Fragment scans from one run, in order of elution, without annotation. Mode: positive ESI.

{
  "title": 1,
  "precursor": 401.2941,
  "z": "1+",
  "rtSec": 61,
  "mass_to_charge": [74.0971, 75.1004, 147.1857, 183.1624, 303.3303],
  "abundance": [100.0, 2.3, 2.7, 10.9, 4.0]
}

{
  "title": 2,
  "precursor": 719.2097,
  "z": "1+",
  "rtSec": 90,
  "mass_to_charge": [132.9874, 188.0295, 216.0244, 226.0687, 303.3289, 336.0665, 337.0698, 406.1320, 540.1302, 719.2093],
  "abundance": [14.6, 2.4, 2.6, 8.6, 3.6, 100.0, 6.0, 5.4, 12.7, 3.2]
}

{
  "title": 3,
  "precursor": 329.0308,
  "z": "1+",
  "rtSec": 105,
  "mass_to_charge": [68.9978, 129.0184, 130.0218, 131.0148, 155.0147, 172.0289, 173.0253, 174.0287, 242.0343, 243.0308],
  "abundance": [7.0, 100.0, 4.8, 6.3, 7.1, 21.0, 96.5, 4.4, 4.0, 18.4]
}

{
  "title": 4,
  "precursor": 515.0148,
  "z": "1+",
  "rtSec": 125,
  "mass_to_charge": [184.9925, 195.0133, 203.0031, 243.0344, 251.0030, 254.9979, 269.0136, 297.0085, 322.9878, 340.9983],
  "abundance": [12.5, 11.4, 28.2, 28.3, 23.7, 45.0, 100.0, 29.3, 11.2, 97.0]
}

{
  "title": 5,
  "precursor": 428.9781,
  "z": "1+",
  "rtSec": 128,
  "mass_to_charge": [156.9977, 182.9769, 223.0082, 225.0238, 241.0188, 248.9875, 251.0031, 266.9980, 320.9722, 338.9828],
  "abundance": [62.7, 94.8, 100.0, 93.0, 74.3, 44.3, 61.0, 64.3, 57.0, 59.2]
}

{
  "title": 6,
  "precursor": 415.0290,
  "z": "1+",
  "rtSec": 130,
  "mass_to_charge": [154.9952, 169.0109, 195.0074, 197.0058, 215.0164, 240.0164, 241.0127, 293.0077, 311.0182, 355.0080],
  "abundance": [17.8, 100.0, 5.0, 13.1, 7.0, 9.6, 46.3, 5.4, 21.1, 7.6]
}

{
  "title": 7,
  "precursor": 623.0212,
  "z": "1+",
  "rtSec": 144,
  "mass_to_charge": [230.9813, 256.9776, 273.9919, 274.9882, 292.9987, 411.9870, 412.9835, 429.9979, 430.9941, 431.9974],
  "abundance": [9.6, 12.9, 25.9, 100.0, 41.3, 15.3, 62.2, 15.6, 98.3, 9.6]
}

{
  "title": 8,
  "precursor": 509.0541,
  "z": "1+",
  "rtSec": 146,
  "mass_to_charge": [98.9758, 161.0123, 179.0228, 197.0335, 218.9897, 218.9917, 218.9953, 218.9966, 218.9979, 335.0287],
  "abundance": [19.0, 18.1, 100.0, 23.0, 18.6, 50.3, 32.0, 32.8, 17.6, 21.4]
}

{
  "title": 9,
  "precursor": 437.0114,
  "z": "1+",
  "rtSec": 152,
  "mass_to_charge": [88.9787, 132.9874, 147.0030, 156.9874, 217.8509, 236.9983, 244.9842, 261.9983, 262.9947, 437.0111],
  "abundance": [14.4, 12.4, 11.1, 19.7, 13.5, 31.0, 59.5, 19.8, 100.0, 25.2]
}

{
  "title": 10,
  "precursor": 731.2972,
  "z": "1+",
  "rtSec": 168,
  "mass_to_charge": [234.0851, 262.0800, 280.0905, 360.1168, 377.1432, 378.1466],
  "abundance": [3.2, 9.6, 27.6, 2.4, 100.0, 10.1]
}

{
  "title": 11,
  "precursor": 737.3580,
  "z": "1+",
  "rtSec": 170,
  "mass_to_charge": [116.0709, 219.1015, 219.1032, 240.1456, 268.1404, 286.1509, 303.3293, 383.2037, 384.2070],
  "abundance": [11.6, 4.0, 6.1, 3.5, 16.0, 3.8, 2.3, 100.0, 10.9]
}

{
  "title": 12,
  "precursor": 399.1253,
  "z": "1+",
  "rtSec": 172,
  "mass_to_charge": [160.0346, 161.0379, 219.1116, 219.1133, 262.0799, 284.0619, 292.0407, 306.0564, 371.0830, 399.1252],
  "abundance": [100.0, 3.6, 9.0, 7.7, 3.2, 5.3, 7.0, 22.2, 3.7, 48.9]
}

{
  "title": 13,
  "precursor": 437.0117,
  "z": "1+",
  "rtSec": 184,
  "mass_to_charge": [88.9786, 132.9874, 156.9873, 219.1114, 219.1130, 236.9982, 244.9841, 261.9982, 262.9946, 437.0110],
  "abundance": [14.7, 14.6, 16.2, 11.0, 21.5, 24.8, 54.2, 19.5, 100.0, 29.9]
}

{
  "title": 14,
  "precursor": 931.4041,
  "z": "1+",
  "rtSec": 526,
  "mass_to_charge": [80.9485, 138.0551, 225.9869, 249.0612, 303.3300, 488.1882, 489.1915, 644.9075, 679.7233, 762.9390],
  "abundance": [3.2, 5.1, 2.8, 7.6, 16.2, 100.0, 14.9, 2.6, 2.6, 2.9]
}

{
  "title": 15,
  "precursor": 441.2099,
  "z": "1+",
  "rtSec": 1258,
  "mass_to_charge": [72.0210, 74.0971, 77.9261, 80.9484, 284.8313, 303.3293, 303.3320, 369.1522, 432.9952, 441.2096],
  "abundance": [1.3, 4.3, 1.2, 2.3, 1.3, 17.9, 3.5, 3.1, 1.2, 100.0]
}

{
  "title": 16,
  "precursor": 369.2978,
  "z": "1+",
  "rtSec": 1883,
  "mass_to_charge": [75.0267, 91.0579, 93.0371, 116.0529, 117.0524, 134.0633, 219.0742, 219.0759, 306.2792, 369.2975],
  "abundance": [3.3, 3.4, 8.0, 73.9, 2.9, 17.6, 3.9, 4.4, 2.9, 100.0]
}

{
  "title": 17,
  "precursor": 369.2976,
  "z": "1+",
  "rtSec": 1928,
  "mass_to_charge": [73.0475, 75.0267, 91.0579, 93.0372, 116.0530, 117.0526, 134.0634, 285.0098, 303.3301, 369.2977],
  "abundance": [3.3, 3.0, 8.1, 5.7, 84.0, 3.3, 20.5, 5.2, 2.7, 100.0]
}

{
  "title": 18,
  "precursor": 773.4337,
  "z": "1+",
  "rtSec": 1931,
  "mass_to_charge": [74.0971, 217.8790, 217.8811, 217.8827, 217.8844, 217.8858, 217.8870, 303.3291, 693.4759, 694.4791],
  "abundance": [4.0, 15.7, 5.1, 4.7, 5.0, 8.7, 7.4, 4.6, 100.0, 25.2]
}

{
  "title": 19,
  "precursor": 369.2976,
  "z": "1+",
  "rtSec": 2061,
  "mass_to_charge": [75.0267, 91.0579, 93.0372, 116.0530, 117.0525, 117.0563, 134.0634, 219.1131, 219.1150, 369.2976],
  "abundance": [2.6, 3.4, 8.5, 65.3, 2.4, 2.4, 14.6, 4.5, 2.7, 100.0]
}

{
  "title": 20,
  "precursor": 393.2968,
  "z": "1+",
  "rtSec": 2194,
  "mass_to_charge": [62.9824, 74.0971, 80.9484, 89.0602, 196.9797, 236.9722, 281.1722, 303.3294, 346.2907, 393.2973],
  "abundance": [1.3, 2.6, 1.8, 1.5, 9.8, 1.7, 5.0, 31.1, 1.4, 100.0]
}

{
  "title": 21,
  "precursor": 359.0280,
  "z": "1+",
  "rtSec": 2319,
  "mass_to_charge": [91.0579, 92.0575, 93.0547, 219.0918, 219.0938, 219.1237, 219.1250, 219.1262, 288.0062, 303.3309],
  "abundance": [100.0, 31.5, 27.1, 16.0, 50.7, 21.4, 22.1, 15.7, 17.2, 17.2]
}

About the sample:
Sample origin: Vipera
Acquired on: Q Exactive HF
Preparation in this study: Venom samples analysed native or reduced with TCEP; top-down LC-MS/MS on Q Exactive HF.
Material: venom
Treatment: native (not reduced)
Data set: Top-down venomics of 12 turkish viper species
